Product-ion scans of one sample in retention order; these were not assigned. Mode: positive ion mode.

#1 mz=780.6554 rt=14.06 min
# Mass	Relative
245.135	6
358.239	2
409.418	14
410.331	5
521.526	4
562.459	2
580.408	4
692.754	8
693.652	93
712.479	2
720.539	2
721.507	2
722.586	8
726.639	2
734.566	2
735.658	2
736.739	3
744.707	13
745.651	2
748.718	4
762.628	100
763.717	6

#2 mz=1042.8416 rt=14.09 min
# Mass	Relative
596.693	3
630.645	3
638.665	3
730.670	2
764.644	5
888.289	2
908.611	2
938.626	2
974.656	4
975.614	3
983.846	2
984.911	3
988.851	5
996.983	3
998.875	2
1006.869	7
1010.746	3
1011.823	2
1014.794	4
1024.734	54
1025.636	14
1042.844	100

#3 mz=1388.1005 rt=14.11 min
# Mass	Relative
449.309	14
450.420	8
451.378	12
580.551	10
581.547	11
582.468	13
693.833	40
694.778	100
695.711	88
700.186	8
889.573	9
980.126	8
1003.463	8
1157.842	9
1286.925	8
1314.537	11
1333.976	8
1352.110	11
1359.058	8
1369.984	92
1370.876	46
1388.081	80

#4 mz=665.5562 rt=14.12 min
# Mass	Relative
105.069	4
109.101	2
127.123	2
131.085	2
154.159	24
155.117	2
184.073	2
199.180	3
200.164	46
267.243	12
292.299	4
313.248	12
324.287	2
353.316	5
355.299	3
384.326	16
393.383	3
421.378	100
435.394	6
449.372	4
463.386	2
466.400	10

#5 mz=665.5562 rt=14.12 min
# Mass	Relative
200.104	11
245.115	4
267.176	2
295.259	3
313.286	8
384.320	8
401.365	19
421.377	3
449.380	9
463.381	7
466.415	100
480.398	3
534.475	29
552.428	22
580.507	11
597.292	5
609.469	8
629.519	7
646.816	6
647.565	57
648.543	8
665.549	27

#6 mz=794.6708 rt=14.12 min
# Mass	Relative
95.085	2
102.127	100
105.098	1
109.101	1
123.117	1
132.101	7
150.077	2
184.073	14
300.289	4
318.299	5
386.141	1
729.481	1
730.638	3
776.646	2

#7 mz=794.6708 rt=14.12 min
# Mass	Relative
184.069	2
516.384	1
654.479	2
692.708	1
693.563	15
718.656	2
726.388	2
730.941	2
734.571	3
735.727	1
736.658	3
740.636	2
748.752	12
750.716	2
758.764	11
759.730	3
760.669	2
762.618	2
776.658	100
777.652	7
785.822	1
794.661	57

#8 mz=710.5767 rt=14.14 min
# Mass	Relative
412.343	2
439.397	1
453.347	1
516.515	8
530.700	2
534.641	1
580.650	2
626.269	2
641.735	2
642.541	2
652.675	2
656.643	2
657.501	1
664.679	2
665.630	2
668.636	1
674.589	10
675.675	3
678.688	1
692.597	100
693.598	21
701.004	1

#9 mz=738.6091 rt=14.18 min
# Mass	Relative
132.102	12
184.073	6
199.180	28
200.164	11
227.175	22
231.170	5
245.186	100
336.289	5
380.316	5
399.295	2
403.367	3
421.378	38
427.291	7
449.373	80
463.390	4
466.400	12
467.384	13
534.462	8
562.458	3
580.469	5
665.555	4
719.629	4

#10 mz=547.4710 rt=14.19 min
# Mass	Relative
121.054	6
123.095	7
135.043	11
137.034	6
149.128	9
219.098	20
237.138	87
293.174	26
311.240	10
423.258	15
461.307	11
463.358	8
465.186	6
473.410	16
479.255	68
491.286	18
501.354	8
511.479	10
528.668	17
529.455	91
530.398	30
547.478	100

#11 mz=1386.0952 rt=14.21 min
# Mass	Relative
449.265	7
562.445	4
580.545	13
693.575	100
694.200	4
732.680	3
746.701	4
751.940	4
788.695	3
949.407	3
1008.764	3
1098.008	5
1152.168	3
1177.754	3
1261.034	4
1285.667	6
1313.089	8
1316.799	8
1317.580	4
1355.274	4
1368.110	21
1369.034	7

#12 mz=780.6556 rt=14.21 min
# Mass	Relative
148.041	11
152.907	10
164.857	11
184.073	100
207.910	13
227.176	13
245.186	40
246.744	11
290.031	11
317.688	10
369.820	12
372.754	12
398.201	13
421.381	24
479.513	12
498.381	16
500.391	48
516.390	29
580.899	12
649.762	11
704.619	14
762.619	67

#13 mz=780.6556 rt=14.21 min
# Mass	Relative
245.136	5
358.206	2
409.394	5
482.401	2
500.390	2
516.510	3
521.668	3
580.475	2
620.251	2
654.488	2
693.544	85
720.790	2
722.704	5
734.960	3
736.642	2
744.670	10
745.603	2
748.617	5
752.596	3
762.642	100
763.604	8
780.651	65

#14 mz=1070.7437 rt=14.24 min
# Mass	Relative
592.517	5
625.350	5
639.429	1
643.383	43
657.386	8
661.397	100
675.378	25
679.460	2
792.496	1
856.832	1
887.726	3
905.658	6
957.764	1
958.826	1
1026.806	2
1034.775	2
1052.722	37
1053.734	3

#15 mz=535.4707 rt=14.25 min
# Mass	Relative
123.026	3
135.073	4
137.030	2
219.150	5
237.161	19
277.063	3
285.294	3
293.226	4
299.258	3
341.180	10
343.212	9
399.260	12
409.165	3
411.236	11
461.506	5
465.312	6
467.267	100
467.904	2
479.323	5
499.402	3
516.657	5
517.430	34

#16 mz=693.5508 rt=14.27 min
# Mass	Relative
199.125	1
227.131	3
245.140	15
358.289	10
449.406	9
467.357	3
552.455	1
562.465	15
579.908	9
580.546	100
594.492	2
665.637	4
675.561	5

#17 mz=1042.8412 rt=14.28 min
# Mass	Relative
638.582	3
704.575	2
764.466	2
795.498	3
828.594	3
916.867	2
935.229	2
954.713	2
966.849	2
974.654	4
980.976	2
982.809	3
998.815	5
999.903	2
1006.713	5
1007.723	4
1010.747	4
1014.989	2
1023.989	7
1024.756	29
1025.670	21
1042.830	100

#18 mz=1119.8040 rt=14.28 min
# Mass	Relative
610.712	4
654.694	3
655.774	3
746.978	3
771.631	3
812.250	3
843.656	6
961.726	3
983.810	3
991.619	4
995.961	3
1035.642	3
1052.608	5
1053.790	5
1057.926	8
1075.909	7
1077.835	8
1085.990	13
1089.832	9
1093.703	3
1103.925	100
1104.773	6

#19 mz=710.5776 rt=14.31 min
# Mass	Relative
516.533	4
534.565	1
650.687	1
652.685	2
656.593	1
665.814	1
674.642	7
675.674	1
678.674	2
692.627	100
693.547	8

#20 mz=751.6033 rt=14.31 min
# Mass	Relative
437.329	3
453.367	2
495.471	2
589.509	2
627.461	2
649.576	3
682.892	2
683.601	5
690.678	2
691.639	4
693.003	3
693.620	19
695.523	3
705.547	5
706.659	7
715.572	17
716.646	2
719.733	3
723.702	2
732.805	17
733.639	100
734.792	6

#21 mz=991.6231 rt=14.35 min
# Mass	Relative
283.093	9
311.101	18
424.214	23
479.433	14
495.262	7
497.418	9
507.343	5
513.287	100
642.483	29
660.417	23
681.534	4
752.636	7
753.644	5
789.519	35
807.570	32
844.670	5
902.614	33
920.637	93
946.686	4
963.690	65
972.862	12
973.743	54

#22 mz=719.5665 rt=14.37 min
# Mass	Relative
199.214	1
227.112	3
245.158	15
358.237	9
447.429	1
475.418	9
493.423	3
578.550	2
588.492	15
605.092	1
606.484	100
607.193	2
691.639	4
700.702	1
701.598	8

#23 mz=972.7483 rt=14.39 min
# Mass	Relative
936.820	20
954.108	26
954.901	100

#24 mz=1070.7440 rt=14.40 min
# Mass	Relative
183.112	7
187.145	6
201.122	9
215.139	8
296.195	12
314.208	5
365.217	5
382.368	15
383.227	8
410.366	7
447.261	7
479.384	23
497.389	5
526.298	7
546.453	6
564.473	30
592.470	13
615.384	6
625.367	19
643.380	28
644.466	6
1070.736	100

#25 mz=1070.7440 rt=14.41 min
# Mass	Relative
592.388	8
625.459	5
629.551	2
643.442	40
644.303	1
647.412	6
657.506	2
661.455	100
662.257	1
675.556	5
679.486	4
691.781	1
887.623	2
905.849	4
923.920	2
957.858	1
1034.974	2
1052.025	3
1052.831	35
1053.936	3

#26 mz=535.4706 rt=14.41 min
# Mass	Relative
121.139	3
123.138	2
135.028	3
137.152	3
219.105	5
237.159	16
277.023	3
285.188	5
293.155	3
299.202	29
341.233	8
343.146	9
399.216	11
409.343	3
411.217	12
461.396	4
465.314	4
467.268	100
479.274	3
499.468	4
516.744	3
517.416	27

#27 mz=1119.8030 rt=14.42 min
# Mass	Relative
930.707	19
1083.949	19
1101.909	100

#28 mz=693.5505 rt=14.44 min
# Mass	Relative
199.136	1
227.151	3
231.155	3
245.128	16
344.314	3
358.271	12
421.419	1
449.414	9
463.402	3
467.391	2
552.504	2
562.491	19
580.451	100
581.082	2
594.604	1
665.583	2
674.777	3
675.589	11

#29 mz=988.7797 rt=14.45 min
# Mass	Relative
698.670	100
699.656	44
969.926	4
970.899	15

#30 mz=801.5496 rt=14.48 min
# Mass	Relative
159.115	1
184.073	100
185.076	12
236.148	2
252.962	1
403.472	1
417.463	1
456.365	1
457.373	2
474.377	4
475.383	6
544.419	1
545.422	3
562.431	10
563.433	16
761.847	1
765.651	2
783.655	10

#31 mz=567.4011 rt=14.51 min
# Mass	Relative
223.091	5
295.112	22
307.123	9
363.177	45
373.133	6
425.411	5
426.359	8
427.286	78
431.268	6
441.326	6
443.265	7
481.324	7
483.349	5
497.415	6
498.491	21
499.364	100
510.515	8
511.299	75
531.428	9
548.449	49
549.427	99
550.495	5

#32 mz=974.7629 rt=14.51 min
# Mass	Relative
101.059	1
129.054	1
974.761	100

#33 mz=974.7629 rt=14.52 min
# Mass	Relative
938.922	18
956.146	44
956.932	100

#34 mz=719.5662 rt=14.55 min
# Mass	Relative
199.118	2
227.155	3
245.160	16
358.279	11
447.435	1
475.438	12
493.436	4
578.575	3
588.490	17
605.930	12
606.571	100
607.253	3
617.531	1
651.572	2
661.570	1
663.302	1
673.519	2
683.579	3
691.624	4
700.662	7
701.609	30
702.660	2

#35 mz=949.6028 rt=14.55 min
# Mass	Relative
132.102	3
525.250	9
553.280	3
597.270	14
598.277	7
607.255	1
611.286	3
625.302	3
626.309	3
627.317	12
639.281	11
670.298	33
671.307	100
672.314	5
875.566	5
876.574	3
905.614	3
917.580	1
949.602	39

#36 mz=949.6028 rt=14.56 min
# Mass	Relative
597.358	2
627.443	1
639.416	1
670.673	15
671.432	100
672.422	10
875.712	16
876.695	3
889.722	2
905.737	3
917.599	2
930.732	1
931.740	4

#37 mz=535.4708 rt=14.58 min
# Mass	Relative
135.069	2
137.131	2
219.145	5
237.177	11
277.065	2
285.268	5
293.291	2
299.238	23
331.160	3
341.214	8
343.165	10
399.303	12
409.268	3
411.226	11
449.377	2
461.417	3
465.355	5
467.316	100
479.330	5
499.488	4
516.439	2
517.416	39

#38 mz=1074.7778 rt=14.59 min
# Mass	Relative
609.393	2
622.649	12
627.463	3
654.661	100
655.447	3
696.727	1
718.752	3
732.669	3
750.675	10
754.671	1
768.695	4
770.793	2
786.708	9
928.774	4
930.763	1
942.794	22
970.804	2
984.848	3
1006.768	2
1038.847	11
1042.850	6
1056.830	15

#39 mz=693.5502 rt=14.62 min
# Mass	Relative
227.121	4
231.129	4
245.119	16
358.286	11
421.435	2
449.395	11
463.392	3
467.385	3
552.548	2
562.436	22
579.883	9
580.536	100
594.570	11
625.152	3
635.508	3
637.429	3
647.517	2
657.569	6
665.600	4
674.714	21
675.610	50
676.587	4

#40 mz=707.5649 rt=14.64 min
# Mass	Relative
95.085	2
109.101	2
121.101	1
123.117	2
132.102	8
135.117	1
155.117	3
164.093	4
199.180	34
200.164	5
227.175	15
245.186	32
350.305	7
368.315	6
417.384	2
427.289	1
435.394	100
463.388	99
480.413	3
481.399	6
548.478	4
689.589	2

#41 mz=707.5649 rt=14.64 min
# Mass	Relative
199.209	1
227.151	3
245.167	12
358.278	7
435.415	1
463.436	8
481.449	3
566.435	2
576.547	14
594.497	100
639.233	2
671.697	2
679.610	4
688.656	4
689.638	20
690.595	1

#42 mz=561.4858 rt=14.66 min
# Mass	Relative
135.145	5
177.036	7
219.173	5
233.262	6
237.169	29
251.191	28
279.219	6
293.217	7
307.349	7
431.432	5
433.393	5
449.361	6
477.358	4
487.475	9
493.373	7
505.381	10
525.471	15
542.651	28
543.535	89
544.646	13
545.301	13
561.490	100

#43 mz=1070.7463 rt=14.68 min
# Mass	Relative
478.300	1
592.467	5
625.539	3
629.380	2
643.434	41
647.401	4
661.443	100
679.541	2
870.782	1
887.686	3
895.841	3
905.716	5
1034.748	1
1042.777	1
1052.809	29
1053.809	1

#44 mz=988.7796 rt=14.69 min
# Mass	Relative
698.751	56
971.004	100

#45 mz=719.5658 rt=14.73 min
# Mass	Relative
199.095	2
227.102	5
245.115	19
358.238	15
409.354	2
447.417	2
475.391	15
493.432	3
578.492	3
588.456	21
605.070	2
606.455	100
607.223	2
620.521	2
651.456	2
673.509	2
683.590	4
691.643	3
700.811	10
701.581	32
702.534	3
719.560	16

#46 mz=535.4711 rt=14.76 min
# Mass	Relative
135.039	3
219.110	5
225.120	2
237.137	8
239.084	2
277.165	2
285.255	3
299.206	75
341.174	8
343.138	11
353.232	3
397.243	2
399.288	13
409.236	3
411.212	12
461.383	3
465.323	4
467.272	100
479.308	3
499.390	3
516.702	5
517.419	27

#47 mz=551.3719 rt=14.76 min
# Mass	Relative
221.037	4
279.079	3
291.072	5
347.143	21
349.172	4
357.196	3
359.162	3
361.245	4
411.424	3
415.245	6
425.253	52
427.211	9
463.346	5
465.346	4
479.443	4
481.280	5
482.568	9
483.332	100
495.280	73
515.512	5
532.493	22
533.423	76

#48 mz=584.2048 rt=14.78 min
# Mass	Relative
163.060	1
237.079	100
238.080	31
239.076	55
311.098	6
312.098	2
313.095	6
357.068	1

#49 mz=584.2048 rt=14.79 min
# Mass	Relative
237.062	17
238.081	7
239.061	11
311.184	2
312.241	1
313.147	2
371.132	2
372.133	2
373.128	5
387.264	1
534.139	14
535.191	100
565.535	4
566.554	4

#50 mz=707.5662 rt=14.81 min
# Mass	Relative
199.113	2
227.157	3
245.139	17
358.236	11
435.506	1
463.406	10
481.367	4
566.548	2
576.501	16
593.848	10
594.531	100
595.223	2
639.482	1
679.565	4
688.845	3
689.618	14
690.528	1

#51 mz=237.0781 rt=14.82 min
# Mass	Relative
107.079	2
111.125	7
113.048	3
123.070	6
125.129	3
137.124	2
145.118	3
147.151	4
161.146	5
162.128	4
163.135	6
167.165	2
179.131	6
181.209	10
193.058	7
195.130	43
201.187	11
207.108	4
209.253	10
217.017	1
217.938	10
219.197	100

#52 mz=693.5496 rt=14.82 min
# Mass	Relative
231.110	15
344.265	11
463.389	13
481.392	4
562.459	16
576.505	8
579.836	10
580.510	100
581.213	4
594.431	59
619.600	4
625.486	2
633.570	2
635.420	3
637.458	4
647.553	3
651.583	3
657.592	5
665.504	7
674.788	18
675.579	43
676.612	3

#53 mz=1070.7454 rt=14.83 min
# Mass	Relative
173.128	19
201.123	22
296.196	19
314.208	15
330.180	14
382.368	27
410.364	17
461.273	17
461.372	11
479.383	45
493.400	19
512.292	16
564.473	35
578.494	16
592.466	18
615.389	20
625.371	38
629.364	14
643.380	56
661.390	14
1011.647	71
1070.732	100

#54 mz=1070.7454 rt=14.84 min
# Mass	Relative
478.418	1
530.261	1
592.415	6
625.454	5
629.450	11
643.396	40
644.035	1
645.010	1
646.494	1
647.383	25
661.390	100
662.380	2
679.492	2
816.637	1
887.694	3
895.879	1
905.701	6
1011.068	1
1011.804	5
1034.740	3
1052.800	34
1053.828	2

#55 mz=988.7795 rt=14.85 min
# Mass	Relative
111.044	1
115.075	1
143.070	2
988.776	100

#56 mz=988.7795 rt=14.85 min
# Mass	Relative
970.043	38
970.879	100

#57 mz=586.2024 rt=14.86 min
# Mass	Relative
237.003	9
238.012	5
239.007	13
240.105	4
241.031	3
313.178	2
315.118	1
373.092	3
374.098	2
375.105	2
535.274	2
536.398	15
537.176	100
537.850	2
567.526	9
568.493	9
569.430	1

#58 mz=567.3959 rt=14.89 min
# Mass	Relative
295.129	11
307.179	5
326.260	5
327.314	5
362.274	7
363.243	27
425.331	5
426.310	13
427.288	52
431.380	5
443.290	6
465.391	4
481.445	5
483.374	6
497.367	6
498.453	15
499.376	76
510.455	5
511.350	30
531.586	9
548.571	59
549.517	100

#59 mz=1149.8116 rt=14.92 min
# Mass	Relative
592.603	4
610.455	4
627.633	5
628.564	15
645.608	4
717.667	4
723.622	5
871.549	9
919.890	4
1000.769	5
1018.887	4
1037.974	4
1080.556	10
1081.757	6
1087.850	6
1091.820	7
1105.896	4
1114.042	18
1117.743	7
1121.915	6
1131.853	100
1132.813	8

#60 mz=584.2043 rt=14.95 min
# Mass	Relative
163.060	1
237.079	100
238.079	33
239.076	58
311.098	6
312.098	3
313.095	7

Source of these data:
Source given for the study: soil microbial community
MS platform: LTQ Orbitrap Velos Pro
Treatment: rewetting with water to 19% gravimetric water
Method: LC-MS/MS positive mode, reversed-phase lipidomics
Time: 90 min after wet-up
Material: arid grassland soil
Data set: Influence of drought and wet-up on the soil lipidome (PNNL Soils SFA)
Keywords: soil lipidomics, drought, wet-up
